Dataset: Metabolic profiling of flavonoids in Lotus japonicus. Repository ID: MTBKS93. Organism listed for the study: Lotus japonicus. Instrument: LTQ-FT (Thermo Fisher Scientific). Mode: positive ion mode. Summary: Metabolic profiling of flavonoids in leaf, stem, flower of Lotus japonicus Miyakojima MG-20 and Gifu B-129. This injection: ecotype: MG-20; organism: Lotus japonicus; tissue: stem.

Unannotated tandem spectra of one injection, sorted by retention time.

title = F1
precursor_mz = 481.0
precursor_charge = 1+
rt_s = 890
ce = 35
- 439.9,100
- 440.9,17
- 438.9,15
- 457.5,9
- 438.0,3
- 456.4,2
END

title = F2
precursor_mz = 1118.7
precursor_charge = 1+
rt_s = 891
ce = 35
- 1101.4,100
- 1099.7,22
- 928.7,20
- 1100.5,18
- 1078.0,17
- 363.0,17
- 1073.0,17
- 1065.0,16
- 1071.2,15
- 1083.0,15
- 927.5,15
- 1020.5,14
- 731.4,14
- 978.8,14
- 665.2,13
- 1005.7,13
- 1081.4,13
- 1026.8,13
- 1071.6,13
- 1038.6,12
- 1071.7,12
- 1037.8,12
END

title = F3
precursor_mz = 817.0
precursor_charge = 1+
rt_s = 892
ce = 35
- 439.8,100
- 441.9,43
- 437.9,41
- 345.9,15
- 533.8,13
- 440.8,12
- 347.8,9
- 438.9,8
- 343.9,8
- 242.0,7
- 619.1,7
- 531.8,7
- 457.2,4
- 535.8,4
- 457.6,4
- 442.9,4
- 455.3,4
- 459.3,4
- 457.4,4
- 534.9,4
- 536.0,4
- 459.6,3
END

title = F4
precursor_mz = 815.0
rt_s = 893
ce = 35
- 439.9,100
- 437.9,82
- 441.9,27
- 438.8,19
- 533.8,18
- 345.9,17
- 242.0,15
- 343.9,13
- 440.9,12
- 531.9,8
- 457.7,8
- 616.8,7
- 457.3,7
- 618.9,6
- 653.0,6
- 531.6,6
- 455.7,5
- 341.8,5
- 244.2,4
- 455.3,4
- 666.0,4
- 244.0,4
END

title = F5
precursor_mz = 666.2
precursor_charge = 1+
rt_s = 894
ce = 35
- 648.7,100
- 458.7,25
- 648.2,25
- 630.8,22
- 618.8,19
- 516.6,18
- 631.1,17
- 536.1,17
- 378.0,12
- 619.8,12
- 561.3,11
- 620.7,11
- 364.7,10
- 624.7,9
- 567.0,9
- 313.0,8
- 496.5,8
- 605.1,8
- 647.1,8
- 286.9,8
- 456.9,8
- 635.1,8
END

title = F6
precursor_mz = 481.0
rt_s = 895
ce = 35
- 439.9,100
- 440.9,21
- 438.9,14
- 457.5,10
- 457.2,7
- 458.3,2
- 456.6,2
END

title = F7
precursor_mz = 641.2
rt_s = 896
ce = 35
- 512.1,100
- 383.0,95
- 513.0,18
- 623.2,17
- 623.0,16
- 384.0,15
- 494.1,5
- 624.2,5
- 623.9,5
- 552.0,3
- 600.7,3
- 622.0,3
- 423.1,2
- 599.6,2
- 552.9,2
- 598.5,2
END

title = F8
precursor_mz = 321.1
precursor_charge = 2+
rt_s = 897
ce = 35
- 256.5,100
- 130.0,76
- 383.0,61
- 312.4,46
- 512.0,45
- 289.5,29
- 257.0,22
- 513.1,17
- 313.0,14
- 384.0,13
- 552.0,10
- 514.0,10
- 279.7,9
- 290.0,9
- 280.9,9
- 193.0,9
- 423.1,8
- 257.5,8
- 313.6,7
- 247.5,7
- 313.4,7
- 303.9,7
END

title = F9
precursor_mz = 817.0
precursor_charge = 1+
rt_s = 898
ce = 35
- 439.9,100
- 441.9,45
- 437.8,43
- 440.9,17
- 345.8,15
- 533.9,13
- 343.7,11
- 438.9,9
- 347.9,9
- 344.0,9
- 242.0,8
- 536.0,8
- 443.8,8
- 531.9,7
- 535.7,7
- 619.0,6
- 618.8,5
- 344.9,5
- 457.6,5
- 243.8,5
- 244.0,4
- 341.9,4
END

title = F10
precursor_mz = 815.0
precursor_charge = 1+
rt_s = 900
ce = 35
- 439.9,100
- 437.9,86
- 441.9,32
- 343.8,19
- 439.0,17
- 345.8,16
- 533.9,13
- 531.8,11
- 532.0,10
- 440.9,10
- 618.9,8
- 241.9,7
- 616.9,6
- 457.5,5
- 455.6,5
- 455.2,5
- 653.1,4
- 534.9,3
- 244.0,3
- 533.0,3
- 347.8,3
- 535.8,3
END

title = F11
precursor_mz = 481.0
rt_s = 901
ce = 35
- 439.9,100
- 440.9,18
- 439.0,13
- 457.4,9
- 456.6,3
END

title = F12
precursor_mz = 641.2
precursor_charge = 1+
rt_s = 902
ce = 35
- 383.1,100
- 512.0,86
- 623.1,15
- 513.0,14
- 384.1,13
- 624.2,3
- 423.0,3
- 623.9,3
- 494.0,3
- 423.2,2
- 552.0,2
END

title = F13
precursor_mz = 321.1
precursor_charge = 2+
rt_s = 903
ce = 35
- 256.5,100
- 383.1,72
- 129.9,55
- 512.0,39
- 312.6,28
- 257.0,26
- 289.5,19
- 312.0,18
- 313.0,13
- 513.0,10
- 257.5,10
- 290.1,9
- 385.0,8
- 552.2,7
- 313.5,7
- 193.0,7
- 384.1,7
- 247.4,6
- 423.1,5
- 514.1,5
- 551.9,5
- 248.0,5
END

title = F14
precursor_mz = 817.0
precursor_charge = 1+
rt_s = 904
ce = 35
- 439.9,100
- 441.8,44
- 437.9,37
- 440.8,22
- 345.9,13
- 533.9,12
- 347.8,10
- 438.9,7
- 443.9,7
- 242.0,7
- 535.9,6
- 343.8,6
- 531.9,6
- 619.0,5
- 457.6,5
- 442.9,5
- 244.0,4
- 534.9,4
- 621.0,4
- 457.1,4
- 535.6,3
- 459.6,3
END

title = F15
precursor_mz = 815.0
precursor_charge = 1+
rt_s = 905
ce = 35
- 437.8,100
- 439.9,91
- 441.9,24
- 345.9,20
- 343.9,19
- 438.9,15
- 533.9,14
- 440.9,12
- 531.8,11
- 242.0,11
- 618.9,10
- 532.1,9
- 457.5,8
- 617.0,8
- 457.2,7
- 455.3,6
- 455.6,6
- 804.3,5
- 243.9,4
- 341.8,3
- 342.0,3
- 532.7,3
END

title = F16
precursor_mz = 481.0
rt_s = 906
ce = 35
- 439.8,100
- 438.8,16
- 440.8,15
- 457.5,9
- 456.9,3
- 437.9,3
END

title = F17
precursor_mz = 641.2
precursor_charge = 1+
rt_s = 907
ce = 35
- 512.0,100
- 383.0,90
- 623.1,18
- 513.0,17
- 384.1,11
- 624.1,6
- 494.1,4
- 552.1,3
- 423.1,2
- 493.8,2
END

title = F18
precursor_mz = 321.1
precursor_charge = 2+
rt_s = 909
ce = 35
- 256.5,100
- 383.0,80
- 130.0,72
- 512.0,55
- 312.6,48
- 257.0,28
- 289.5,24
- 257.5,13
- 552.1,13
- 513.1,13
- 312.0,12
- 384.1,11
- 383.8,10
- 280.5,9
- 385.1,8
- 313.6,8
- 514.0,7
- 423.0,7
- 290.0,7
- 193.0,6
- 280.9,6
- 247.5,6
END

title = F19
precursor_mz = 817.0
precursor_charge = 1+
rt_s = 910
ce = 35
- 439.9,100
- 437.9,46
- 441.9,44
- 345.8,23
- 440.9,18
- 533.9,18
- 242.0,12
- 343.9,12
- 438.8,10
- 347.8,8
- 619.0,7
- 457.5,7
- 243.9,6
- 620.9,5
- 443.9,5
- 535.9,5
- 442.9,5
- 455.7,4
- 531.7,4
- 535.0,4
- 341.9,4
- 459.2,4
END

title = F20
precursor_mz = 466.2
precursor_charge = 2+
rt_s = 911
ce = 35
- 280.6,100
- 757.1,85
- 757.4,84
- 175.0,50
- 339.9,45
- 345.2,44
- 758.1,42
- 418.9,31
- 457.3,28
- 457.6,28
- 336.2,26
- 281.2,23
- 392.1,20
- 345.6,18
- 543.2,17
- 340.5,16
- 458.2,15
- 431.0,15
- 445.1,15
- 672.2,14
- 410.1,14
- 420.7,13
END

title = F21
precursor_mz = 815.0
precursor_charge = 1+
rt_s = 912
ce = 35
- 439.9,100
- 437.9,90
- 441.9,28
- 438.9,24
- 343.9,23
- 534.0,20
- 242.0,16
- 345.9,15
- 440.9,9
- 531.8,8
- 455.6,8
- 457.5,8
- 618.9,7
- 347.8,6
- 348.0,6
- 341.8,5
- 455.2,5
- 440.6,5
- 617.0,4
- 535.8,4
- 286.8,4
- 243.9,4
END

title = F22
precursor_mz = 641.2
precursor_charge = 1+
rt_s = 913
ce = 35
- 512.0,100
- 383.1,97
- 513.0,17
- 384.0,17
- 623.1,13
- 494.1,5
- 624.2,4
- 423.1,3
- 623.9,3
END

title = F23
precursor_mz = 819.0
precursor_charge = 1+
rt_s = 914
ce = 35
- 439.8,100
- 441.9,86
- 440.9,22
- 437.9,20
- 345.9,17
- 442.8,16
- 443.8,13
- 533.8,12
- 347.9,11
- 535.8,10
- 241.9,8
- 343.8,7
- 736.2,6
- 459.4,6
- 244.0,6
- 457.4,6
- 620.9,6
- 619.0,5
- 457.6,5
- 439.0,5
- 622.0,4
- 349.9,4
END

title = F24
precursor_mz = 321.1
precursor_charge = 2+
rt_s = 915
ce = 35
- 256.5,100
- 129.9,93
- 383.0,82
- 312.5,60
- 512.0,43
- 289.4,27
- 312.1,26
- 257.0,22
- 313.0,20
- 384.0,18
- 257.5,13
- 512.9,12
- 552.1,12
- 513.1,10
- 423.0,9
- 385.0,9
- 514.1,8
- 513.9,7
- 290.0,6
- 247.5,6
- 276.5,6
- 281.0,6
END

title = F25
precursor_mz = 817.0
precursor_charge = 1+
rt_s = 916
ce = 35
- 439.9,100
- 441.9,39
- 437.9,35
- 440.9,18
- 345.9,17
- 533.8,12
- 343.9,10
- 347.8,8
- 242.0,7
- 438.9,7
- 531.9,6
- 443.9,6
- 442.9,5
- 619.0,5
- 535.9,5
- 459.6,5
- 457.6,4
- 243.9,4
- 455.8,3
- 457.3,3
- 458.8,3
- 341.7,3
END

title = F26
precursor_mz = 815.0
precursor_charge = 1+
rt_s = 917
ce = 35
- 439.9,100
- 437.9,77
- 441.9,32
- 343.9,21
- 345.8,20
- 533.8,17
- 532.0,13
- 438.9,13
- 440.9,11
- 242.0,10
- 457.5,8
- 617.0,7
- 347.7,5
- 619.1,5
- 341.9,5
- 455.4,5
- 536.0,4
- 244.0,4
- 778.7,4
- 618.9,4
- 344.9,4
- 456.9,3
END

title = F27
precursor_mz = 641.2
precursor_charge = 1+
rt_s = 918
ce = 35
- 512.0,100
- 383.0,88
- 623.1,19
- 513.0,16
- 384.0,16
- 624.1,5
- 494.0,4
- 423.1,3
- 551.9,2
END

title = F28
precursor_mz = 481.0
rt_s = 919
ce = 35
- 439.9,100
- 440.9,16
- 438.9,14
- 457.3,8
- 457.6,8
- 353.9,3
- 456.4,2
- 354.6,2
END

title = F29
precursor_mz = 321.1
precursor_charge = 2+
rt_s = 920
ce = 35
- 256.5,100
- 383.0,81
- 129.9,67
- 512.1,50
- 312.6,42
- 257.0,24
- 289.5,21
- 513.0,19
- 312.0,16
- 257.4,13
- 384.0,13
- 247.4,12
- 423.0,11
- 385.1,10
- 313.0,9
- 552.2,8
- 313.5,6
- 289.9,5
- 313.3,5
- 512.7,5
- 494.1,5
- 192.9,5
END

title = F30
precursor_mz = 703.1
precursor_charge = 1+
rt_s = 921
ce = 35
- 573.9,100
- 684.9,41
- 381.9,29
- 302.0,20
- 575.0,20
- 382.9,20
- 685.9,19
- 383.9,18
- 614.0,12
- 384.9,11
- 613.8,11
- 576.0,8
- 575.8,7
- 686.9,6
- 337.0,6
- 555.9,6
- 485.0,5
- 231.0,5
- 363.9,5
- 415.9,4
- 615.0,4
- 557.0,3
END

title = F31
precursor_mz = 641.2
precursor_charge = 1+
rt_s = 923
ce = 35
- 512.0,100
- 383.0,89
- 623.1,17
- 513.1,14
- 512.9,14
- 384.0,12
- 494.1,7
- 624.2,5
- 552.1,4
- 423.0,3
END

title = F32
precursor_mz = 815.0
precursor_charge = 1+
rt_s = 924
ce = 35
- 439.9,100
- 437.9,95
- 343.9,22
- 345.9,21
- 533.9,16
- 442.1,15
- 441.8,15
- 531.8,14
- 242.0,13
- 438.9,12
- 440.8,11
- 455.6,8
- 617.1,7
- 619.0,6
- 616.9,6
- 455.3,6
- 459.3,5
- 738.5,5
- 768.9,4
- 457.4,4
- 348.0,4
- 804.3,4
END

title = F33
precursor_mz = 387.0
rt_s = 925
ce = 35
- 345.9,100
- 346.9,14
- 254.9,12
- 363.8,4
- 367.9,4
- 368.9,3
END

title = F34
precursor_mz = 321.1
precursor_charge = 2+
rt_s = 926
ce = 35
- 256.5,100
- 383.1,81
- 130.0,69
- 512.0,44
- 312.5,38
- 256.9,22
- 289.5,18
- 238.5,12
- 513.1,12
- 312.0,11
- 552.0,10
- 423.1,10
- 384.1,10
- 313.0,9
- 385.0,8
- 247.4,8
- 257.5,6
- 290.0,6
- 422.9,6
- 290.4,5
- 276.7,5
- 280.5,4
END

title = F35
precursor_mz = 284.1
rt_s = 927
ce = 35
- 151.9,100
- 240.1,42
- 238.1,8
- 201.0,8
- 266.0,6
- 194.1,6
- 241.1,5
- 196.1,4
- 152.9,4
- 221.9,4
- 222.1,3
- 266.9,2
END

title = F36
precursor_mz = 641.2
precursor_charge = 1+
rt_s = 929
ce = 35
- 383.1,100
- 512.0,97
- 513.1,19
- 384.1,17
- 623.1,16
- 624.2,5
- 494.0,5
- 552.1,4
- 623.8,3
- 423.1,3
END

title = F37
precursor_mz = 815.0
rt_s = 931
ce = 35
- 439.9,100
- 437.9,60
- 441.9,23
- 343.9,16
- 438.9,12
- 534.0,12
- 345.9,12
- 532.0,11
- 345.7,10
- 241.9,9
- 440.8,8
- 531.7,7
- 457.3,7
- 618.9,6
- 455.5,5
- 439.3,5
- 457.7,5
- 616.8,5
- 455.2,5
- 617.1,4
- 768.7,4
- 532.9,3
END

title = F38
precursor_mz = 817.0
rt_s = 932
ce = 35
- 439.8,100
- 441.8,55
- 437.9,41
- 345.9,15
- 533.9,15
- 440.8,15
- 438.9,11
- 343.9,10
- 242.0,7
- 619.1,6
- 536.0,5
- 347.7,5
- 443.9,5
- 457.6,5
- 531.6,4
- 457.3,4
- 457.1,4
- 535.6,4
- 531.7,4
- 532.0,4
- 801.2,4
- 243.9,4
END

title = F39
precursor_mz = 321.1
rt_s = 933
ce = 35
- 256.5,100
- 129.9,84
- 312.5,46
- 257.0,29
- 289.5,27
- 313.0,21
- 312.1,17
- 247.5,13
- 257.5,13
- 280.6,9
- 276.5,9
- 290.0,8
- 193.0,8
- 302.9,7
- 281.0,7
- 130.9,7
- 279.7,6
- 290.5,6
- 238.5,6
- 304.0,6
- 281.4,6
- 313.6,5
END

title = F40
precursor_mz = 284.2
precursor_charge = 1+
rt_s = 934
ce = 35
- 240.1,100
- 238.1,22
- 201.0,19
- 266.0,18
- 151.9,14
- 194.0,14
- 241.1,13
- 196.1,12
- 222.0,8
- 266.9,4
- 157.0,4
- 239.1,4
END

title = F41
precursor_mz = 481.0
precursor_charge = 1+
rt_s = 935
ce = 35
- 439.9,100
- 440.8,16
- 438.9,12
- 457.6,7
- 457.3,7
- 456.5,2
- 461.7,2
END

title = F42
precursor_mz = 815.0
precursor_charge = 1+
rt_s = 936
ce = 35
- 439.8,100
- 437.9,100
- 441.8,24
- 343.8,17
- 438.9,15
- 345.8,15
- 440.9,11
- 242.0,11
- 531.8,10
- 533.9,10
- 457.5,7
- 796.3,6
- 535.7,5
- 619.0,5
- 617.0,5
- 344.9,4
- 455.5,4
- 616.7,4
- 768.6,4
- 457.1,4
- 243.9,4
- 244.1,3
END

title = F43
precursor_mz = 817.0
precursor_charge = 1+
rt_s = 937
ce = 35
- 439.9,100
- 441.8,41
- 437.9,32
- 345.9,16
- 440.9,16
- 533.9,12
- 343.9,10
- 242.1,8
- 438.8,8
- 347.9,7
- 619.0,6
- 531.9,6
- 457.3,5
- 442.9,5
- 244.0,5
- 535.8,4
- 443.9,4
- 455.6,4
- 786.2,3
- 459.5,3
- 534.8,3
- 617.0,3
END

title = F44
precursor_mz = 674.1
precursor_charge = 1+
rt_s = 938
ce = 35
- 297.0,100
- 233.1,55
- 299.0,44
- 439.9,32
- 298.0,20
- 441.9,12
- 439.0,11
- 234.0,9
- 234.2,7
- 437.9,6
- 440.9,6
- 300.0,6
- 295.1,6
- 437.7,5
- 438.7,4
- 628.8,4
- 314.4,4
- 296.0,4
- 559.0,4
- 396.9,4
- 650.0,4
- 627.8,4
END

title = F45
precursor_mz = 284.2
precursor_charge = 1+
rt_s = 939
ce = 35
- 240.1,100
- 194.0,21
- 201.1,20
- 237.9,20
- 238.1,20
- 266.0,19
- 241.1,17
- 196.0,11
- 222.1,7
- 267.0,6
- 157.0,4
- 202.1,4
- 239.1,3
- 239.4,3
- 154.9,2
END

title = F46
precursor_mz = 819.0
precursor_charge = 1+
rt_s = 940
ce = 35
- 439.9,100
- 441.9,91
- 437.9,23
- 440.9,18
- 345.9,18
- 443.9,15
- 442.9,14
- 347.9,13
- 535.9,13
- 533.9,11
- 533.7,9
- 244.0,8
- 620.9,7
- 459.4,7
- 343.9,7
- 242.0,6
- 457.5,6
- 680.3,5
- 459.7,5
- 619.1,5
- 618.9,4
- 672.9,4
END

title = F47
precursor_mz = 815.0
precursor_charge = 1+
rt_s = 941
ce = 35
- 439.9,100
- 437.9,80
- 442.0,27
- 343.9,23
- 345.8,16
- 439.0,15
- 531.8,15
- 438.8,14
- 533.9,14
- 241.9,10
- 440.8,7
- 441.0,7
- 455.3,6
- 347.9,6
- 619.1,6
- 618.8,6
- 455.6,6
- 457.2,6
- 341.9,4
- 457.6,4
- 536.0,4
- 617.1,4
END

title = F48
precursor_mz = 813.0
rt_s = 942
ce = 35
- 737.2,100
- 437.9,70
- 802.8,54
- 737.8,48
- 439.9,46
- 680.7,42
- 788.8,30
- 680.3,19
- 738.2,17
- 802.4,16
- 736.2,13
- 343.8,12
- 789.4,11
- 681.1,11
- 723.3,11
- 531.9,11
- 803.3,10
- 666.8,10
- 681.4,9
- 794.3,8
- 723.9,8
- 533.9,7
END

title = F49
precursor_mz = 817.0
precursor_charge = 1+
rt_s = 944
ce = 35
- 439.9,100
- 441.9,35
- 437.9,30
- 440.9,17
- 533.9,13
- 345.9,11
- 343.9,9
- 438.9,8
- 242.0,7
- 347.9,6
- 535.8,6
- 442.9,5
- 619.0,5
- 457.4,5
- 531.8,4
- 457.7,4
- 443.9,4
- 244.0,3
- 617.0,3
- 459.6,3
- 455.3,3
- 459.3,3
END

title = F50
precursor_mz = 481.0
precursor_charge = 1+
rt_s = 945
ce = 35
- 439.9,100
- 440.9,22
- 439.0,12
- 457.5,10
- 456.5,2
END

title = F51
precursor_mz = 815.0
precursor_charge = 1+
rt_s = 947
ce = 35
- 439.8,100
- 437.9,98
- 441.9,29
- 345.8,18
- 343.9,18
- 531.9,13
- 438.9,12
- 534.0,11
- 619.1,10
- 242.0,9
- 457.5,9
- 440.8,8
- 455.7,5
- 535.9,5
- 455.5,5
- 243.8,5
- 347.8,4
- 618.8,4
- 617.0,4
- 768.8,4
- 768.6,4
- 457.1,4
END

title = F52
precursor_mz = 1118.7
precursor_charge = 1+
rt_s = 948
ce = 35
- 1101.3,100
- 1101.7,47
- 1099.2,27
- 1071.1,26
- 795.9,24
- 741.2,24
- 787.7,19
- 1010.8,19
- 1054.5,19
- 965.2,19
- 1072.5,17
- 1072.1,14
- 1059.2,14
- 742.5,12
- 870.7,12
- 984.6,12
- 909.1,12
- 689.9,12
- 1079.7,11
- 976.4,11
- 978.8,11
- 984.7,10
END

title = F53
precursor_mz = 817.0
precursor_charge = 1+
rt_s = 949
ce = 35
- 439.9,100
- 437.9,51
- 442.0,41
- 345.8,21
- 440.9,20
- 533.9,14
- 438.8,13
- 343.8,10
- 241.9,9
- 618.9,9
- 619.1,9
- 457.4,8
- 457.6,7
- 347.9,7
- 444.0,7
- 534.8,7
- 443.0,6
- 531.8,6
- 536.0,5
- 535.7,5
- 244.1,5
- 459.4,5
END

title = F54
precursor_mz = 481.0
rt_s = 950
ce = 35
- 439.9,100
- 440.9,16
- 438.9,11
- 457.4,7
- 456.5,2
END

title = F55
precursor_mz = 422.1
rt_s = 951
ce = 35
- 259.9,100
- 170.9,30
- 260.9,12
- 404.0,8
- 403.0,6
- 398.5,5
- 385.9,4
- 380.8,4
- 171.9,3
- 404.9,3
- 410.5,3
- 379.6,2
- 302.0,2
- 397.8,2
- 403.5,2
END

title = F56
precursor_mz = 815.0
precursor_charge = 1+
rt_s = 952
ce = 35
- 439.9,100
- 437.9,81
- 441.9,20
- 345.9,12
- 343.9,12
- 438.9,11
- 533.9,11
- 440.9,10
- 531.9,10
- 241.9,10
- 343.7,9
- 616.9,7
- 738.7,5
- 619.0,5
- 455.4,5
- 457.6,4
- 456.6,3
- 347.8,3
- 341.8,3
- 348.0,3
- 738.6,3
- 457.3,3
END

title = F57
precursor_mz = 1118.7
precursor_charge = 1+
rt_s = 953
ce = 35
- 1101.5,100
- 1101.2,65
- 1100.9,60
- 1067.1,49
- 1060.2,48
- 1000.1,39
- 1072.3,39
- 968.4,33
- 832.3,31
- 1054.0,30
- 946.0,28
- 1071.7,27
- 1100.6,25
- 1004.9,24
- 665.2,24
- 1098.2,24
- 1062.6,23
- 689.8,23
- 665.4,22
- 833.6,22
- 1071.1,22
- 1043.5,20
END

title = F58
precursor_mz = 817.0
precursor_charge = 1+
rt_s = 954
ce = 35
- 439.8,100
- 441.8,45
- 437.9,40
- 345.9,16
- 533.9,14
- 440.9,13
- 241.9,12
- 438.9,10
- 343.9,10
- 531.9,7
- 347.8,7
- 244.0,5
- 618.8,5
- 457.6,5
- 457.3,5
- 443.8,4
- 442.8,4
- 535.8,4
- 536.0,4
- 620.0,3
- 456.8,3
- 621.0,3
END

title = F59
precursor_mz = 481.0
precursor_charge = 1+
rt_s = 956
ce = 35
- 439.8,100
- 440.9,17
- 438.8,13
- 457.5,9
- 456.8,3
- 437.8,2
END

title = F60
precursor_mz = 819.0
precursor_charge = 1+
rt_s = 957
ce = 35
- 439.9,100
- 441.9,98
- 437.8,21
- 440.9,20
- 345.9,18
- 443.9,16
- 533.9,15
- 535.8,14
- 443.0,14
- 343.9,12
- 243.9,11
- 347.7,11
- 242.0,9
- 459.2,8
- 619.0,8
- 618.8,7
- 457.6,6
- 621.0,6
- 438.9,5
- 457.3,4
- 531.7,4
- 536.9,4
END

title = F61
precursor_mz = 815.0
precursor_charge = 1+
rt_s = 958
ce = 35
- 439.9,100
- 437.9,80
- 441.9,20
- 343.9,17
- 438.9,17
- 533.8,13
- 345.9,12
- 440.9,11
- 534.1,10
- 242.0,10
- 531.8,9
- 243.9,7
- 619.0,7
- 457.4,7
- 343.6,6
- 533.6,6
- 347.8,6
- 438.6,6
- 617.0,4
- 535.0,4
- 455.8,4
- 455.3,4
END

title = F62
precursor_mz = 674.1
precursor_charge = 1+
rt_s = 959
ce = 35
- 297.0,100
- 299.0,55
- 233.1,53
- 439.9,35
- 298.0,22
- 441.9,12
- 234.1,12
- 295.0,9
- 300.1,8
- 314.8,8
- 632.6,7
- 440.9,6
- 241.6,4
- 437.9,4
- 230.9,4
- 316.7,4
- 438.8,3
- 661.2,3
- 219.0,3
- 455.6,3
- 657.1,3
- 656.7,3
END

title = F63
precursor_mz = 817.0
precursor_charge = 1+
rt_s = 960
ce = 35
- 439.9,100
- 441.9,43
- 437.9,31
- 440.9,20
- 345.9,19
- 533.9,13
- 439.0,10
- 343.9,8
- 347.9,7
- 242.0,7
- 535.8,7
- 442.9,7
- 457.6,7
- 533.7,6
- 443.9,5
- 457.2,5
- 534.8,4
- 619.2,4
- 531.8,4
- 619.0,4
- 459.4,3
- 455.5,3
END
